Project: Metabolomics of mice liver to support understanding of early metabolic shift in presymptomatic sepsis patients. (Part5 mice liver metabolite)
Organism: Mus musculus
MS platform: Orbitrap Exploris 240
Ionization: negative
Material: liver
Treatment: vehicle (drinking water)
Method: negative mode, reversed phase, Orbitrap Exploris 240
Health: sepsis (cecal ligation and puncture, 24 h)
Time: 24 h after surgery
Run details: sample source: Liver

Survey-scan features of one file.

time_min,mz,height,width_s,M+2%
9.54,285.853,3.7e4,18,-
9.54,119.033,3.4e4,10,-
9.55,527.808,4.0e4,18,-
9.55,524.775,4.0e4,30,-
9.55,342.854,3.9e4,58,-
9.56,517.780,4.4e4,10,-
9.56,294.880,3.9e4,55,-
9.56,178.961,3.5e4,6,-
9.57,661.385,1.2e5,3,-
9.57,219.951,1.2e5,37,-
9.57,223.901,1.1e5,20,-
9.57,289.895,4.6e4,184,-
9.57,483.791,3.4e4,8,-
9.58,355.849,3.7e4,7,-
9.58,518.831,3.6e4,8,-
9.58,403.849,3.4e4,21,-
9.60,489.826,5.4e4,75,-
9.60,162.933,4.0e4,10,-
9.60,538.801,3.5e4,13,-
9.60,309.174,3.4e4,16,-
9.61,705.411,7.3e4,3,-
9.61,204.018,5.0e4,81,-
9.61,747.692,4.7e4,56,-
9.61,204.897,4.4e4,26,-
9.61,260.917,4.2e4,68,-
9.61,557.871,3.8e4,18,-
9.63,464.803,3.8e4,35,-
9.63,394.817,3.8e4,8,-
9.63,318.798,3.8e4,29,-
9.63,248.922,3.6e4,7,-
9.65,297.925,5.1e4,130,-
9.65,233.890,3.4e4,21,-
9.65,256.868,3.4e4,24,-
9.66,556.720,5.0e4,17,-
9.66,178.904,4.5e4,10,-
9.66,617.768,4.2e4,24,-
9.67,102.934,7.6e4,7,-
9.68,174.926,4.9e4,56,-
9.68,132.923,4.2e4,17,-
9.70,754.740,5.3e4,50,-
9.72,507.876,4.8e4,32,-
9.72,690.750,3.8e4,18,-
9.72,149.004,3.7e4,31,-
9.72,790.694,3.3e4,6,-
9.73,452.923,4.8e4,150,-
9.73,544.819,4.1e4,64,-
9.74,100.953,3.4e4,7,-
9.75,223.902,1.1e5,9,-
9.75,188.888,4.3e4,45,-
9.75,477.778,3.5e4,14,-
9.76,365.884,4.4e4,28,-
9.76,678.797,4.1e4,21,-
9.77,241.914,6.2e4,11,-
9.77,127.942,4.9e4,33,-
9.77,83.931,4.8e4,7,-
9.77,223.951,4.8e4,51,-
9.77,126.874,4.6e4,86,-
9.77,793.691,4.5e4,22,-
9.77,306.908,3.7e4,7,-
9.77,162.934,3.7e4,9,-
9.77,237.959,3.5e4,11,-
9.78,102.934,7.4e4,7,-
9.78,414.851,3.8e4,11,-
9.78,493.855,3.7e4,12,-
9.78,321.872,3.6e4,9,-
9.78,104.929,3.3e4,18,-
9.79,302.874,4.1e4,49,-
9.83,262.858,3.5e4,5,-
9.84,353.213,4.4e4,5,-
9.84,131.944,4.4e4,26,-
9.84,517.780,3.5e4,13,-
9.87,344.864,3.4e4,19,-
9.88,102.933,7.1e4,5,-
9.88,576.862,4.9e4,46,-
9.88,309.857,4.2e4,32,-
9.88,657.717,3.6e4,11,-
9.88,539.825,3.5e4,14,-
9.89,219.951,1.0e5,34,-
9.89,266.896,4.1e4,14,-
9.89,744.784,3.8e4,9,-
9.89,221.842,3.7e4,10,-
9.89,679.705,3.7e4,9,-
9.89,690.750,3.7e4,5,-
9.91,251.938,5.4e4,197,-
9.91,146.884,3.6e4,7,-
9.92,274.960,3.4e4,9,-
9.92,84.991,3.3e4,7,-
9.92,216.870,3.3e4,8,-
9.94,121.905,7.2e4,9,-
9.94,147.947,5.2e4,18,-
9.94,390.872,4.9e4,64,-
9.94,201.867,4.9e4,8,-
9.94,520.911,4.5e4,5,-
9.94,114.949,3.9e4,24,-
9.94,305.870,3.8e4,28,-
9.94,171.947,3.8e4,7,-
9.94,218.868,3.4e4,7,-
9.95,200.859,9.1e4,9,-
9.95,410.812,4.9e4,74,-
9.95,131.944,3.4e4,4,-
9.96,362.941,5.7e4,63,-
9.96,417.849,3.6e4,22,-
9.96,117.000,3.5e4,13,-
9.97,612.331,1.4e5,4,-
9.97,219.846,4.8e4,78,-
9.97,407.879,3.9e4,7,-
9.97,325.907,3.7e4,32,-
9.98,515.823,2.3e5,3,-
9.98,338.874,2.1e5,3,-
9.98,498.785,1.5e5,4,-
9.98,527.808,1.4e5,3,-
9.98,500.785,1.0e5,5,-
9.98,660.710,9.1e4,5,-
9.98,350.858,8.8e4,7,-
9.98,597.790,8.5e4,7,-
9.98,561.865,7.2e4,3,-
9.98,132.923,5.9e4,15,-
9.98,496.790,5.8e4,41,-
9.98,197.902,5.7e4,29,-
9.98,262.858,5.2e4,9,-
9.98,418.846,4.5e4,13,-
9.98,619.017,4.4e4,3,-
9.98,342.825,3.7e4,18,-
9.98,89.941,3.6e4,37,-
9.99,596.010,1.8e5,4,74
9.99,218.952,3.5e4,7,-
10.00,550.799,4.1e4,11,-
10.00,617.767,3.4e4,3,-
10.01,223.902,1.5e5,15,-
10.01,102.934,8.9e4,12,-
10.01,485.131,5.3e4,6,-
10.01,553.118,4.6e4,7,-
10.01,124.891,4.6e4,38,-
10.01,162.934,3.9e4,14,-
10.01,464.164,3.7e4,32,-
10.01,147.942,3.7e4,16,-
10.02,407.187,1.2e5,6,-
10.02,588.331,1.1e5,5,-
10.02,475.175,5.1e4,6,-
10.02,191.932,4.9e4,159,-
10.02,424.178,4.6e4,4,-
10.02,199.887,4.4e4,41,-
10.03,87.925,4.3e4,36,-
10.03,290.890,3.9e4,47,-
10.04,390.098,7.1e4,4,-
10.04,341.075,6.5e4,3,-
10.04,380.070,5.1e4,3,-
10.04,376.119,3.7e4,3,-
10.06,288.937,4.2e4,56,-
10.06,553.876,4.1e4,14,-
10.06,370.041,4.0e4,3,-
10.06,238.858,3.6e4,18,-
10.07,271.874,3.8e4,32,-
10.07,233.890,3.8e4,20,-
10.08,463.890,4.4e4,72,-
10.08,83.931,3.5e4,9,-
10.09,178.904,4.1e4,28,-
10.09,414.851,3.7e4,18,-
10.10,417.850,4.0e4,8,-
10.10,320.833,3.6e4,7,-
10.11,184.890,4.0e4,21,-
10.11,611.718,3.9e4,16,-
10.12,146.884,3.7e4,9,-
10.12,344.864,3.5e4,18,-
10.12,204.897,3.4e4,12,-
10.12,166.994,3.4e4,14,-
10.12,793.691,3.3e4,14,-
10.14,157.863,4.8e4,13,-
10.14,516.823,3.4e4,8,-
10.14,204.974,3.4e4,10,-
10.15,102.933,7.8e4,5,-
10.15,187.889,4.5e4,123,-
10.15,350.858,3.6e4,14,-
10.16,462.878,7.6e4,12,-
10.16,231.871,3.9e4,16,-
10.16,261.881,3.4e4,22,-
10.18,327.906,4.3e4,9,-
10.19,223.901,1.2e5,9,-
10.19,189.940,3.7e4,7,-
10.19,561.866,3.7e4,13,-
10.19,285.853,3.3e4,17,-
10.21,314.848,3.7e4,12,-
10.21,363.882,3.4e4,4,-
10.21,407.879,3.4e4,11,-
10.23,266.896,3.9e4,26,-
10.23,464.164,3.7e4,18,-
10.24,518.831,3.4e4,9,-
10.25,182.902,4.0e4,51,-
10.25,617.767,3.7e4,7,-
10.26,83.931,6.1e4,5,-
10.26,165.844,5.1e4,28,-
10.26,87.925,4.8e4,162,-
10.26,174.926,4.6e4,30,-
10.26,527.808,3.8e4,11,-
10.26,251.915,3.7e4,10,-
10.26,178.961,3.5e4,5,-
10.26,131.944,3.5e4,13,-
10.28,223.901,1.1e5,11,-
10.28,418.846,3.6e4,7,-
10.28,173.876,3.5e4,24,-
10.28,171.947,3.4e4,13,-
10.30,394.817,4.6e4,16,-
10.31,342.854,4.6e4,74,-
10.31,299.259,4.5e4,5,-
10.31,130.984,4.2e4,15,-
10.33,462.878,8.0e4,10,-
10.33,474.781,5.1e4,177,-
10.33,274.960,4.0e4,83,-
10.34,468.816,3.7e4,21,-
10.35,219.951,9.8e4,8,-
10.35,89.941,4.0e4,12,-
10.35,327.906,3.5e4,5,-
10.36,212.921,5.9e4,26,-
10.36,541.824,4.2e4,47,-
10.36,518.832,3.8e4,20,-
10.37,102.934,7.4e4,14,-
10.37,598.854,4.9e4,83,-
10.37,141.936,3.7e4,57,-
10.37,147.939,3.6e4,28,-
10.37,594.838,3.6e4,4,-
10.37,216.870,3.5e4,30,-
10.40,486.787,5.4e4,45,-
10.40,176.949,4.0e4,34,-
10.40,748.724,3.7e4,7,-
10.41,347.841,3.8e4,5,-
10.42,793.691,3.8e4,48,-
10.42,157.863,3.3e4,29,-
10.43,624.755,4.7e4,210,-
10.43,522.776,3.4e4,13,-
10.44,257.920,4.7e4,75,-
10.44,384.873,4.5e4,7,-
10.44,544.819,4.0e4,15,-
10.44,407.879,4.0e4,5,-
10.45,325.907,4.2e4,36,-
10.45,550.800,3.6e4,12,-
10.45,557.813,3.4e4,14,-
10.46,102.934,9.0e4,6,-
10.46,365.884,3.5e4,16,-
10.47,248.922,3.4e4,24,-
10.48,238.858,4.1e4,33,-
10.48,517.779,3.7e4,5,-
10.49,223.902,1.2e5,32,-
10.49,672.780,4.4e4,89,-
10.49,350.858,4.3e4,17,-
10.49,260.917,4.0e4,36,-
10.49,561.865,3.6e4,9,-
10.49,159.887,3.6e4,41,-
10.53,790.696,3.4e4,16,-
10.54,102.933,8.2e4,6,-
10.54,608.736,3.8e4,4,-
10.54,327.906,3.8e4,13,-
10.55,250.884,4.9e4,97,-
10.55,214.880,3.4e4,12,-
10.56,261.881,3.3e4,3,-
10.57,463.890,4.9e4,29,-
10.57,89.941,3.9e4,9,-
10.57,450.843,3.6e4,19,-
10.58,469.284,1.8e5,4,-
10.58,541.824,3.7e4,7,-
10.59,175.962,7.0e4,77,-
10.59,146.884,4.3e4,28,-
10.60,259.872,4.3e4,5,-
10.60,174.926,3.7e4,6,-
10.60,173.876,3.3e4,6,-
10.62,349.867,5.0e4,56,-
10.62,294.869,4.5e4,182,-
10.62,302.874,4.5e4,62,-
10.62,224.909,3.5e4,13,-
10.63,102.934,8.8e4,9,-
10.64,426.103,5.6e4,8,-
10.64,556.720,4.1e4,39,-
10.64,464.803,3.9e4,44,-
10.65,426.829,4.0e4,49,-
10.67,223.900,1.1e5,7,-
10.67,199.887,4.2e4,93,-
10.67,390.872,4.1e4,18,-
10.68,83.931,5.4e4,19,-
10.68,171.947,4.9e4,19,-
10.68,216.870,3.8e4,22,-
10.68,176.949,3.8e4,9,-
10.69,481.792,3.7e4,14,-
10.69,744.784,3.4e4,10,-
10.70,513.311,9.7e4,5,-
10.70,541.824,3.4e4,13,-
10.71,544.819,3.9e4,9,-
10.71,690.749,3.7e4,7,-
10.72,464.164,3.7e4,9,-
10.72,522.776,3.4e4,17,-
10.76,538.826,3.6e4,5,-
10.77,134.895,1.1e5,3,-
10.77,158.939,4.7e4,70,-
10.77,350.858,4.5e4,5,-
10.77,285.853,4.0e4,32,-
10.78,321.211,8.3e4,5,-
10.78,102.934,6.7e4,5,-
10.78,747.692,5.3e4,265,-
10.78,223.951,4.8e4,106,-
10.78,550.799,4.4e4,23,-
10.78,256.868,3.8e4,52,-
10.78,181.907,3.4e4,12,-
10.78,494.816,3.4e4,6,-
10.78,466.834,3.3e4,5,-
10.79,162.934,4.5e4,35,-
10.79,579.814,3.7e4,24,-
10.79,778.711,3.6e4,40,-
10.79,365.884,3.5e4,5,-
10.79,89.941,3.5e4,4,-
10.80,251.915,4.1e4,18,-
10.81,278.890,5.0e4,89,-
10.81,159.887,4.1e4,17,-
10.81,147.939,3.8e4,43,-
10.82,557.337,6.4e4,5,-
10.82,349.903,5.3e4,242,-
10.82,754.740,5.1e4,156,-
10.82,403.850,4.3e4,5,-
10.82,556.720,4.1e4,26,-
10.82,468.816,3.8e4,24,-
10.82,264.889,3.5e4,6,-
10.83,462.878,7.6e4,13,-
10.83,561.865,3.6e4,18,-
10.83,128.871,3.4e4,9,-
10.85,544.818,4.0e4,7,-
10.85,187.097,3.6e4,24,-
10.86,102.933,7.0e4,5,-
10.86,518.831,4.3e4,14,-
10.86,203.074,3.4e4,24,-
10.87,690.749,3.7e4,5,-
10.88,347.841,3.6e4,5,-
10.90,155.897,5.5e4,31,-
10.90,297.925,3.6e4,26,-
10.90,178.904,3.6e4,4,-
10.91,219.951,1.5e5,35,-
10.91,527.808,5.4e4,13,-
10.91,209.919,5.0e4,10,-
10.91,156.895,4.2e4,30,-
10.91,319.890,3.9e4,10,-
10.91,173.876,3.4e4,16,-
10.92,601.363,4.1e4,4,-
10.93,102.934,8.3e4,7,-
10.93,617.768,3.5e4,12,-
10.94,266.896,4.0e4,23,-
10.94,228.897,4.0e4,3,-
10.94,248.922,3.5e4,12,-
10.94,218.952,3.3e4,16,-
10.95,582.881,4.1e4,26,-
10.95,176.949,4.0e4,12,-
10.95,136.906,3.6e4,12,-
10.95,398.887,3.5e4,26,-
10.98,292.883,3.4e4,5,-
10.99,594.838,3.4e4,10,-
11.00,171.947,3.3e4,11,-
11.01,219.951,1.2e5,12,-
11.01,576.863,4.7e4,78,-
11.02,260.902,3.7e4,14,-
11.02,372.901,3.6e4,17,-
11.03,271.228,3.7e4,6,-
11.05,223.901,1.3e5,9,-
11.05,145.924,3.4e4,7,-
11.06,463.891,3.5e4,9,-
11.09,544.819,3.6e4,6,-
11.10,102.934,7.2e4,7,-
11.10,231.871,3.8e4,47,-
11.10,541.824,3.7e4,22,-
11.10,89.941,3.7e4,17,-
11.10,105.017,3.5e4,5,-
11.10,342.824,3.4e4,8,-
11.11,654.722,3.6e4,5,-
11.12,130.984,4.0e4,12,-
11.13,417.849,3.6e4,20,-
11.14,260.917,5.1e4,99,-
11.14,233.890,4.8e4,218,-
11.14,251.915,4.0e4,36,-
11.16,162.934,4.8e4,28,-
11.16,624.707,4.5e4,95,-
11.16,271.874,3.7e4,12,-
11.16,553.876,3.7e4,45,-
11.17,462.878,5.9e4,10,-
11.17,159.887,4.5e4,39,-
11.17,170.833,3.9e4,3,-
11.18,219.951,1.3e5,5,-
11.18,657.750,4.9e4,168,-
11.18,176.949,4.1e4,16,-
11.18,611.717,4.1e4,51,-
11.18,350.858,3.5e4,7,-
11.18,404.954,3.4e4,12,-
11.21,191.946,3.4e4,8,-
11.22,102.934,7.9e4,7,-
11.22,175.962,5.4e4,53,-
11.22,265.148,5.1e4,103,-
11.22,432.182,4.0e4,5,-
11.22,228.897,3.5e4,23,-
11.22,365.884,3.5e4,27,-
11.22,566.772,3.4e4,6,-
11.22,187.098,3.4e4,9,-
11.22,418.846,3.3e4,9,-
11.23,610.810,5.1e4,99,-
11.23,507.876,3.7e4,32,-
11.23,318.872,3.5e4,7,-
11.23,348.839,3.3e4,7,-
11.23,437.814,3.3e4,14,-
